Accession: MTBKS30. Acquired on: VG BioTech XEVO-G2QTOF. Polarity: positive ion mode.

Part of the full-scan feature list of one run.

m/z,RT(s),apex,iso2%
110.009,44,8.4e2,-
393.987,74,1.2e2,-
163.039,184,7.8e2,-
571.058,184,7.8e1,-
355.110,185,1.4e2,-
164.047,185,1.2e2,-
409.024,185,1.7e2,-
763.139,185,1.1e2,-
559.107,186,3.3e2,-
763.116,186,1.7e2,-
355.097,186,1.4e2,-
163.040,202,3.8e2,-
303.049,246,2.4e3,-
85.028,246,2.3e1,-
761.255,289,3.0e2,-
509.177,304,1.2e2,-
510.172,315,4.9e1,-
509.179,317,2.4e2,-
529.204,352,7.1e2,-
1137.361,353,5.5e2,-
1021.391,353,1.1e2,-
513.215,353,3.9e1,-
1139.364,353,1.2e2,-
483.198,354,5.5e2,-
1039.437,354,2.4e1,-
1039.360,355,5.9e1,-
494.191,398,1.0e2,-
142.122,656,1.7e2,-
147.930,682,1.2e2,-
108.899,706,3.8e1,-
108.908,710,8.4e1,-
149.934,712,9.3e1,-
141.960,752,1.4e2,-
142.121,767,4.1e2,-
100.931,830,1.8e1,-
